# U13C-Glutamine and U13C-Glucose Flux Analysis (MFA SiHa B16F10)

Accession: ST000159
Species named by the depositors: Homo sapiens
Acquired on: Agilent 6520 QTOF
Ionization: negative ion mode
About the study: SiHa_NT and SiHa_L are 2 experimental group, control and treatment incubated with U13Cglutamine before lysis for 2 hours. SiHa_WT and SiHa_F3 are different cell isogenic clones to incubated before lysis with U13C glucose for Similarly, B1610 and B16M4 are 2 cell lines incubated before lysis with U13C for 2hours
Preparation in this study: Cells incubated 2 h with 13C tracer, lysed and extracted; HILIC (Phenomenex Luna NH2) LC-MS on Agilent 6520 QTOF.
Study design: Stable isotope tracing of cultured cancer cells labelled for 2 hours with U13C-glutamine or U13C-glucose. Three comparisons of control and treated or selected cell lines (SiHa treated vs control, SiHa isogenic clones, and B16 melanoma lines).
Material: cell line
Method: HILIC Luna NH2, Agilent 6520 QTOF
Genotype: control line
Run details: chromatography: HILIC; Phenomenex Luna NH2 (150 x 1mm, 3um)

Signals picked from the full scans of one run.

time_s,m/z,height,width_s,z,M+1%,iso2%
572,276.928,1.2e3,20,-,-,-
572,557.199,1.1e3,45,-,-,-
572,301.996,1.1e3,8,-,-,-
572,375.133,1.1e3,8,-,-,-
572,195.033,1.1e3,30,-,-,-
573,132.010,3.0e3,49,-,-,-
573,302.062,1.8e3,39,-,-,-
573,307.110,1.7e3,9,-,-,-
573,276.049,1.7e3,10,-,-,-
573,252.087,1.3e3,15,-,-,-
573,827.563,1.1e3,46,-,-,-
574,187.106,1.6e3,18,-,-,-
575,273.982,2.6e3,22,-,-,-
575,365.028,1.1e3,13,-,-,-
576,143.044,1.8e3,48,-,-,-
576,331.920,1.4e3,12,-,-,-
577,248.042,3.0e3,101,-,-,-
577,187.040,1.6e3,23,-,-,-
577,346.094,1.3e3,34,-,-,-
577,684.601,1.3e3,9,-,-,-
579,288.064,3.0e3,68,-,-,-
579,347.086,2.9e3,91,-,-,-
579,343.097,1.3e3,30,-,-,-
580,796.551,2.3e3,9,-,-,-
580,756.552,1.3e3,90,-,-,-
580,373.123,1.3e3,30,-,-,-
580,191.028,1.0e3,4,-,-,-
582,232.922,1.8e3,22,-,-,-
582,262.057,1.2e3,39,-,-,-
582,311.094,1.1e3,8,-,-,-
583,303.077,1.3e3,45,-,-,-
584,307.107,1.9e3,21,-,-,-
584,276.051,1.6e3,6,-,-,-
585,369.239,2.5e3,99,1,34,-
585,210.931,2.3e3,29,-,-,-
585,330.083,2.2e3,28,-,-,-
585,279.038,2.0e3,61,-,-,-
585,464.298,1.6e3,40,-,-,-
585,367.025,1.5e3,37,-,-,-
586,311.908,1.4e3,21,-,-,-
